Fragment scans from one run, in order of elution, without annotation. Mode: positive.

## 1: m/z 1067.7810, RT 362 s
{"ions": {"553.3812": 100, "537.3943": 60, "554.3802": 44, "313.1742": 40, "555.3990": 30, "538.3736": 25, "271.2438": 21, "672.9323": 21, "385.1799": 20, "305.8701": 20, "314.1835": 20, "549.1230": 19, "365.1274": 17, "537.4331": 17, "566.8854": 17, "587.9767": 17, "635.3322": 17, "263.2058": 16, "316.1792": 16, "445.1162": 16, "451.0780": 16, "549.8322": 16}}

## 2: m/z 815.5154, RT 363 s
{"ions": {"815.5186": 100, "537.3946": 88, "538.4022": 47, "602.6962": 28, "447.1299": 21, "533.1589": 21, "133.0623": 20, "394.8019": 19, "287.0581": 18, "299.2542": 18, "214.1121": 18, "554.4155": 18, "245.9998": 17, "458.8811": 17, "291.9755": 17, "590.0297": 17, "688.0516": 17, "199.9299": 17, "248.9367": 17, "460.3020": 17, "507.2712": 17, "633.3621": 17}}

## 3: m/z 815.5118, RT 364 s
{"ions": {"815.5045": 100, "537.3968": 28, "539.3982": 16, "538.4018": 14, "184.1104": 11, "516.1911": 10, "477.1681": 10, "300.1263": 9, "214.1182": 9, "219.1039": 9, "331.1753": 8, "436.2131": 8, "539.3676": 8, "729.4167": 8, "323.1043": 8, "784.2504": 8, "266.2161": 8, "301.1665": 8, "318.0936": 8, "451.0362": 8, "539.3864": 8, "540.3943": 8}}

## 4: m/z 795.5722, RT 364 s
{"ions": {"537.3916": 100, "538.3908": 65, "539.3857": 20, "664.6768": 18, "282.1728": 16, "216.8148": 16, "240.7834": 15, "546.6824": 15, "363.1793": 15, "537.4837": 15, "632.3664": 15, "749.3479": 15, "280.0903": 14, "282.0223": 14, "372.1401": 14, "450.3052": 14, "541.3992": 14, "258.0601": 13, "328.6844": 13, "611.8837": 13, "538.9521": 13, "662.3542": 13}}

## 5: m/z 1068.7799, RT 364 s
{"ions": {"553.3908": 100, "313.1812": 61, "554.3802": 36, "555.3743": 32, "216.9761": 20, "324.9135": 18, "539.4017": 18, "405.1397": 16, "333.1232": 15, "255.9733": 14, "305.2408": 14, "857.1902": 14, "316.1796": 13, "326.9042": 13, "460.1872": 13, "275.7007": 13, "452.9615": 13, "450.8206": 13, "552.0285": 13, "697.7344": 13, "289.0988": 12, "313.2771": 12}}

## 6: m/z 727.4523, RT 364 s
{"ions": {"727.4587": 100, "724.3430": 64, "725.3421": 60, "589.2148": 33, "539.4067": 30, "538.4044": 29, "641.3506": 27, "656.2788": 26, "537.3912": 24, "588.2260": 22, "44.9561": 21, "627.9595": 19, "199.0895": 18, "131.0748": 18, "289.1395": 18, "624.1099": 17, "200.1075": 17, "305.1191": 17, "375.2072": 17, "111.0452": 16, "292.2309": 16, "405.9012": 16}}

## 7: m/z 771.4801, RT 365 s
{"ions": {"771.4879": 100, "507.2715": 12, "435.2199": 8, "685.3871": 7, "145.9656": 7, "439.3863": 7, "303.1473": 6, "537.3810": 6, "163.9737": 6, "213.1145": 6, "185.0838": 6, "216.9848": 5, "287.1662": 5, "361.1905": 5, "214.1185": 5, "243.1169": 5, "504.9833": 5, "647.1921": 5, "204.1482": 5, "234.9875": 5, "288.9194": 5, "463.2535": 5}}

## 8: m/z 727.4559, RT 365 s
{"ions": {"727.4587": 100, "725.3428": 25, "724.3334": 24, "656.2835": 14, "657.2738": 13, "537.3875": 13, "538.3968": 12, "588.2119": 9, "669.8745": 7, "419.4946": 7, "539.3929": 6, "348.1727": 6, "388.1703": 6, "464.2265": 6, "354.7361": 6, "473.8346": 6, "617.7167": 6, "657.2402": 6, "345.1857": 5, "558.4818": 5, "142.0841": 5, "531.3822": 5}}

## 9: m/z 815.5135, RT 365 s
{"ions": {"815.5103": 100, "537.3918": 44, "538.3998": 22, "275.2182": 13, "304.2885": 13, "143.0062": 13, "539.4012": 13, "371.1692": 12, "355.0623": 11, "558.7640": 11, "231.1286": 11, "385.1700": 10, "675.7496": 10, "356.2747": 10, "463.2578": 10, "644.0667": 10, "735.2592": 10, "251.0706": 10, "729.3931": 10, "733.1559": 10, "400.8602": 10, "511.0261": 10}}

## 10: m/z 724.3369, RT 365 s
{"ions": {"724.3406": 100, "537.3869": 39, "386.1730": 30, "656.2620": 28, "538.3931": 27, "657.2762": 23, "588.2011": 22, "641.2361": 21, "641.3577": 20, "538.1066": 20, "165.1021": 19, "155.0654": 18, "309.0777": 18, "287.1493": 18, "199.0925": 18, "131.0770": 17, "504.1518": 17, "583.8193": 17, "589.2292": 17, "133.0830": 16, "203.1427": 16, "371.1615": 16}}

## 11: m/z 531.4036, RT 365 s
{"ions": {"143.0176": 100, "385.1675": 42, "121.1283": 30, "133.0922": 30, "358.9207": 30, "162.9990": 29, "144.0148": 26, "106.9990": 25, "144.9478": 25, "452.2457": 25, "115.0200": 22, "198.9715": 22, "247.2001": 22, "269.0717": 22, "403.1988": 22, "104.9929": 22, "216.9863": 22, "224.2094": 22, "224.8865": 22, "262.1818": 22, "491.1734": 22, "259.1386": 19}}

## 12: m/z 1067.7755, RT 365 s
{"ions": {"553.3903": 100, "554.3925": 45, "313.1773": 36, "537.4021": 29, "538.4078": 21, "371.2075": 15, "370.9391": 15, "488.7635": 14, "556.3577": 14, "876.8933": 13, "316.1777": 13, "332.1865": 13, "554.7064": 13, "371.1653": 12, "844.5389": 12, "249.2699": 12, "611.1500": 12, "724.3066": 12, "229.7509": 11, "386.1456": 11, "635.0115": 11, "171.0367": 11}}

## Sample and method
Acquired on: maXis
Study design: A library of known pharmacologically active compounds was pooled by plate row and analysed by LC-MS/MS to build reference spectra for a spectral library. Each run holds a pool of compounds from one library stock plate, with no biological comparison.
Sample: extract: methanol; dose: 10 µM; run type: standard
Data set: NIH Pharmacologically Active Library
